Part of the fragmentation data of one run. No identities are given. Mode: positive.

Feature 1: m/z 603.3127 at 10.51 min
peak,m/z,Height
1,107.887,89
2,126.053,87
3,253.150,98
4,279.145,96
5,281.145,101
6,286.120,147
7,304.176,89
8,312.039,101
9,316.215,84
10,318.156,119
11,319.213,84
12,333.176,522
13,346.185,601
14,348.184,138
15,357.177,185
16,358.182,122
17,372.849,98
18,374.258,112
19,374.912,91
20,392.185,112
21,406.216,175
22,409.292,101
23,409.854,91
24,416.212,101
25,418.212,108
26,419.210,119
27,427.121,115
28,441.808,103
29,449.347,115
30,478.239,582
31,479.237,590
32,480.253,185
33,499.175,89
34,566.807,117
35,567.797,91
36,603.310,999

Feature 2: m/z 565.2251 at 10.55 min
peak,m/z,Height
1,109.024,94
2,257.087,79
3,300.156,73
4,306.012,86
5,309.805,96
6,313.112,416
7,314.121,84
8,317.136,82
9,319.963,114
10,340.124,77
11,341.104,196
12,343.125,80
13,344.125,155
14,345.131,86
15,356.268,124
16,357.250,94
17,358.122,73
18,359.121,999
19,360.137,216
20,360.264,100
21,361.121,96
22,365.947,73
23,385.935,77
24,412.137,94
25,434.993,82
26,445.988,88
27,493.179,100
28,509.703,77
29,511.190,585
30,518.917,100
31,525.648,86
32,529.211,230
33,530.214,220
34,531.184,73
35,547.220,82
36,550.212,122

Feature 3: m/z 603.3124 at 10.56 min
peak,m/z,Height
1,277.122,69
2,284.112,84
3,292.123,146
4,299.134,106
5,300.138,93
6,301.134,69
7,302.127,119
8,331.164,129
9,332.176,119
10,333.189,74
11,341.972,77
12,345.202,84
13,346.186,449
14,347.186,87
15,359.262,69
16,367.152,137
17,372.919,69
18,374.160,77
19,379.023,76
20,390.182,111
21,392.180,87
22,406.197,85
23,419.207,84
24,420.247,116
25,421.257,72
26,443.726,79
27,448.220,76
28,468.976,72
29,477.216,119
30,478.226,319
31,479.232,396
32,480.235,129
33,481.239,84
34,488.181,137
35,601.301,214
36,603.309,999

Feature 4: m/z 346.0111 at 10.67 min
peak,m/z,Height
1,97.067,306
2,111.103,200
3,112.100,233
4,113.092,240
5,128.948,173
6,160.020,320
7,247.006,366
8,259.033,226
9,260.983,160
10,288.085,246
11,289.104,120
12,299.053,260
13,300.031,226
14,302.014,999
15,302.347,133
16,311.115,113

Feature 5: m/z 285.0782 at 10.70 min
peak,m/z,Height
1,89.029,27
2,95.053,35
3,98.990,25
4,104.042,57
5,105.040,35
6,116.042,24
7,118.062,112
8,125.009,51
9,127.007,28
10,156.032,34
11,158.039,29
12,172.065,34
13,255.077,24
14,259.089,31
15,280.931,7
16,283.283,24
17,285.074,999

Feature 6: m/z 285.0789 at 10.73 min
peak,m/z,Height
1,89.029,33
2,96.006,14
3,110.993,14
4,118.056,27
5,120.070,5
6,126.017,18
7,127.011,46
8,134.989,18
9,146.060,24
10,240.789,17
11,257.080,34
12,262.921,15
13,269.025,8
14,280.892,34
15,285.078,999

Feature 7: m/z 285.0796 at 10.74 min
peak,m/z,Height
1,89.034,37
2,91.043,55
3,93.055,30
4,100.011,37
5,114.005,32
6,116.043,38
7,117.988,24
8,118.061,29
9,125.020,92
10,127.008,34
11,134.047,38
12,154.039,31
13,165.070,38
14,192.083,19
15,257.315,8
16,259.070,23
17,266.172,26
18,283.046,24
19,283.141,28
20,285.076,999

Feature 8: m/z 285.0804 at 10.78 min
peak,m/z,Height
1,93.039,833
2,116.038,250
3,118.071,770
4,125.013,458
5,147.059,999
6,249.202,666
7,257.083,520
8,259.063,645
9,269.043,500

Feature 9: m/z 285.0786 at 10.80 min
peak,m/z,Height
1,89.035,49
2,90.035,43
3,91.046,50
4,98.990,27
5,100.015,60
6,102.048,39
7,106.054,33
8,106.999,12
9,114.033,32
10,117.051,105
11,118.068,51
12,125.014,81
13,134.085,28
14,154.041,59
15,156.033,39
16,165.054,11
17,256.992,37
18,257.090,95
19,257.754,9
20,258.088,35
21,259.082,71
22,270.014,20
23,285.077,999

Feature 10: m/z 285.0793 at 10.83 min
peak,m/z,Height
1,104.045,54
2,105.029,28
3,113.006,20
4,116.040,14
5,118.067,24
6,119.063,36
7,138.086,36
8,227.946,17
9,257.073,28
10,257.713,7
11,269.118,28
12,285.076,999

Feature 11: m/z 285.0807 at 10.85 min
peak,m/z,Height
1,89.032,29
2,91.047,16
3,98.055,32
4,104.060,65
5,118.061,11
6,119.074,44
7,125.021,47
8,126.010,11
9,129.019,39
10,143.050,35
11,145.074,30
12,187.812,13
13,257.077,84
14,268.963,14
15,285.077,999

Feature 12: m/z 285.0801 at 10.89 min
peak,m/z,Height
1,89.030,15
2,91.043,43
3,98.996,28
4,117.069,25
5,138.009,32
6,167.089,33
7,180.788,10
8,192.072,17
9,242.051,31
10,255.065,34
11,256.081,23
12,257.084,45
13,258.091,13
14,259.081,20
15,285.078,999

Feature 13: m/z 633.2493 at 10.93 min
peak,m/z,Height
1,98.054,22
2,251.109,26
3,255.126,45
4,257.110,27
5,259.132,23
6,269.077,27
7,270.005,22
8,271.142,142
9,272.147,33
10,284.100,126
11,285.108,43
12,286.125,32
13,287.091,25
14,297.093,22
15,299.133,329
16,301.133,51
17,305.096,23
18,306.723,22
19,310.131,26
20,312.175,24
21,318.161,27
22,322.888,23
23,327.143,26
24,336.131,29
25,369.134,35
26,383.158,24
27,413.292,23
28,427.148,35
29,428.186,32
30,429.147,28
31,498.888,25
32,518.048,22
33,583.232,29
34,589.224,25
35,631.270,37
36,633.258,999

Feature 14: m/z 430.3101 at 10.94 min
peak,m/z,Height
1,93.062,453
2,137.134,616
3,186.848,186
4,269.123,221
5,287.213,999
6,299.229,384
7,327.197,453
8,334.933,546
9,339.371,186
10,340.196,139
11,348.765,465
12,351.182,418
13,353.008,128
14,353.144,151
15,354.101,337
16,354.237,453
17,381.023,337
18,385.860,407
19,415.253,256

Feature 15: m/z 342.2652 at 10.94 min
peak,m/z,Height
1,99.086,63
2,112.032,78
3,256.026,81
4,281.936,28
5,283.177,212
6,284.217,66
7,290.079,121
8,300.060,81
9,323.306,68
10,328.253,25
11,342.261,999

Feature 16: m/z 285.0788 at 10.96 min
peak,m/z,Height
1,89.896,232
2,117.049,637
3,118.061,999
4,119.068,333
5,125.016,710
6,143.057,579
7,155.074,637
8,166.062,232
9,182.085,377
10,226.186,159
11,243.044,333
12,257.075,593
13,258.063,434
14,259.271,232
15,260.093,521

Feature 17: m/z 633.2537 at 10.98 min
peak,m/z,Height
1,120.079,39
2,255.111,50
3,256.134,51
4,266.850,43
5,271.142,73
6,272.178,43
7,273.122,41
8,282.117,44
9,285.119,37
10,286.118,50
11,291.106,56
12,298.129,38
13,299.135,326
14,300.139,108
15,301.099,37
16,302.121,42
17,305.115,45
18,314.105,36
19,315.120,81
20,316.135,54
21,333.142,37
22,335.106,48
23,339.140,63
24,351.113,58
25,354.150,41
26,366.881,38
27,373.157,49
28,374.157,43
29,393.222,41
30,412.174,36
31,429.156,42
32,444.718,36
33,515.221,43
34,551.095,37
35,552.676,47
36,633.250,999

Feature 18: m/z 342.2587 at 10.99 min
peak,m/z,Height
1,105.060,88
2,121.102,113
3,133.078,39
4,153.033,159
5,262.965,198
6,277.210,191
7,283.197,124
8,284.294,275
9,317.343,25
10,319.891,71
11,325.135,113
12,342.263,999

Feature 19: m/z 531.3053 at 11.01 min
peak,m/z,Height
1,86.025,27
2,93.063,18
3,98.031,15
4,105.068,40
5,126.042,23
6,297.107,20
7,302.019,22
8,309.206,62
9,310.203,58
10,324.897,17
11,336.960,16
12,337.265,21
13,339.899,19
14,342.152,26
15,344.406,21
16,355.053,17
17,365.190,16
18,387.145,16
19,402.897,16
20,405.105,21
21,411.143,17
22,431.240,16
23,436.908,28
24,447.946,15
25,449.946,17
26,462.269,93
27,463.256,34
28,473.221,19
29,480.290,62
30,481.284,21
31,486.156,14
32,498.294,30
33,506.847,16
34,510.877,15
35,515.299,23
36,531.306,999

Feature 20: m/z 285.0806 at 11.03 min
peak,m/z,Height
1,91.048,999
2,97.032,468
3,105.024,250
4,105.915,70
5,106.026,133
6,115.040,258
7,117.058,507
8,125.013,273
9,130.033,382
10,134.988,336
11,140.015,344
12,143.065,304
13,156.055,328
14,192.080,297
15,193.098,266
16,193.913,133
17,201.065,226
18,252.230,367
19,257.063,656
20,257.923,367
21,259.085,242
22,274.719,78

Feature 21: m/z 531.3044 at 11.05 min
peak,m/z,Height
1,95.082,16
2,104.997,14
3,113.034,14
4,121.091,17
5,126.013,16
6,144.099,17
7,287.226,13
8,301.040,17
9,308.004,17
10,308.950,14
11,309.205,118
12,310.221,17
13,334.885,17
14,354.056,15
15,357.184,16
16,369.894,13
17,378.259,15
18,379.715,13
19,389.874,14
20,393.890,18
21,398.885,21
22,400.793,13
23,402.255,18
24,421.843,17
25,424.169,13
26,444.909,19
27,446.806,19
28,462.263,58
29,463.266,37
30,472.191,16
31,480.288,57
32,481.264,19
33,486.949,17
34,498.286,21
35,515.186,13
36,531.304,999

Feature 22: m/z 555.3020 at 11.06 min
peak,m/z,Height
1,97.007,21
2,105.064,30
3,107.028,21
4,107.092,28
5,109.065,31
6,112.016,62
7,125.004,52
8,126.009,89
9,140.021,20
10,277.040,124
11,278.007,20
12,286.947,23
13,292.105,30
14,293.049,32
15,296.112,23
16,309.069,35
17,315.205,22
18,316.981,20
19,324.060,134
20,324.848,22
21,325.068,53
22,329.173,26
23,333.196,37
24,334.201,42
25,347.988,23
26,368.039,63
27,370.046,38
28,378.266,44
29,396.034,75
30,396.867,20
31,397.038,22
32,399.043,20
33,410.194,21
34,412.772,26
35,445.918,22
36,555.307,999

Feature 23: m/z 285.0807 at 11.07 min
peak,m/z,Height
1,73.045,13
2,91.049,34
3,98.993,32
4,116.050,46
5,117.010,9
6,118.059,40
7,119.067,54
8,127.008,45
9,143.051,67
10,193.133,38
11,222.121,42
12,255.065,30
13,257.088,30
14,258.081,34
15,258.911,19
16,259.072,51
17,266.282,36
18,283.256,41
19,285.078,999

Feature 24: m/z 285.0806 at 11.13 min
peak,m/z,Height
1,92.055,535
2,99.997,182
3,105.034,404
4,114.001,505
5,116.042,273
6,117.053,999
7,119.068,394
8,127.002,363
9,127.117,71
10,140.998,343
11,144.054,172
12,166.006,212
13,204.083,252
14,255.055,222
15,257.079,908
16,271.045,555

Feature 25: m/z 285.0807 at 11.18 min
peak,m/z,Height
1,91.046,966
2,97.056,318
3,98.993,395
4,116.043,933
5,117.059,768
6,118.055,439
7,119.067,549
8,125.007,176
9,126.047,362
10,127.008,395
11,166.074,340
12,228.067,461
13,257.072,999

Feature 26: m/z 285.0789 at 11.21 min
peak,m/z,Height
1,91.047,79
2,98.995,28
3,102.002,30
4,102.949,15
5,104.048,33
6,115.031,31
7,118.154,33
8,119.075,48
9,124.830,16
10,128.050,34
11,132.963,32
12,151.021,27
13,153.092,22
14,212.798,10
15,219.794,32
16,238.791,11
17,257.072,35
18,258.031,47
19,259.088,33
20,270.094,36
21,271.101,11
22,285.076,999

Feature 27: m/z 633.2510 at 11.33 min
peak,m/z,Height
1,255.110,30
2,271.137,48
3,272.147,19
4,281.120,15
5,283.131,13
6,284.113,31
7,285.129,14
8,299.135,239
9,300.138,59
10,301.132,20
11,309.120,15
12,327.130,10
13,383.157,10
14,427.146,29
15,429.165,42
16,515.220,17
17,633.252,999

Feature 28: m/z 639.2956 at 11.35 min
peak,m/z,Height
1,110.072,55
2,124.069,58
3,259.165,52
4,260.126,50
5,273.155,132
6,275.136,61
7,282.139,60
8,284.134,111
9,291.184,57
10,300.115,62
11,301.153,397
12,302.149,123
13,307.138,50
14,313.829,51
15,321.143,70
16,328.134,114
17,329.147,115
18,339.162,60
19,355.151,50
20,413.169,62
21,429.164,358
22,430.166,134
23,431.181,237
24,432.185,72
25,497.215,52
26,498.210,98
27,514.196,65
28,515.236,95
29,516.220,288
30,519.862,52
31,572.473,60
32,621.268,69
33,622.292,52
34,636.259,104
35,637.284,165
36,639.294,999

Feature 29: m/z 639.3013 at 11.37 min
peak,m/z,Height
1,107.081,39
2,148.063,46
3,255.148,39
4,269.120,64
5,300.137,63
6,301.153,462
7,302.149,49
8,305.151,62
9,311.144,67
10,312.178,53
11,319.126,43
12,320.136,44
13,327.140,49
14,328.130,97
15,329.124,77
16,337.138,65
17,355.170,102
18,365.141,44
19,371.150,45
20,383.146,40
21,401.153,43
22,402.155,49
23,413.206,42
24,428.172,49
25,429.178,210
26,430.151,101
27,431.178,207
28,432.165,116
29,439.857,41
30,514.194,127
31,516.232,141
32,517.241,84
33,622.280,56
34,636.239,85
35,637.270,75
36,639.296,999

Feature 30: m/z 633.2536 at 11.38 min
peak,m/z,Height
1,255.115,14
2,256.132,13
3,265.095,15
4,269.113,14
5,271.136,42
6,283.105,14
7,284.122,14
8,285.117,24
9,286.130,13
10,299.136,238
11,300.139,49
12,301.122,18
13,309.120,13
14,326.123,13
15,327.125,12
16,411.160,11
17,427.141,35
18,429.165,25
19,515.221,12
20,615.234,14
21,633.253,999

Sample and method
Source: Homo sapiens
Mass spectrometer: micrOTOF-Q II
Study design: Hospitalized patients with moderate or severe COVID-19 were enrolled in a randomized trial of chloroquine plus placebo versus chloroquine plus colchicine. Blood samples were profiled by LC-MS metabolomics to describe the clinical profile and systemic inflammation.
Clinical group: COVID-19 (SARS-CoV-2), hospitalized
Extract: acetonitrile-methanol (1:1)
Method: reverse phase C18, ESI positive, micrOTOF-Q II
Material: blood
Project: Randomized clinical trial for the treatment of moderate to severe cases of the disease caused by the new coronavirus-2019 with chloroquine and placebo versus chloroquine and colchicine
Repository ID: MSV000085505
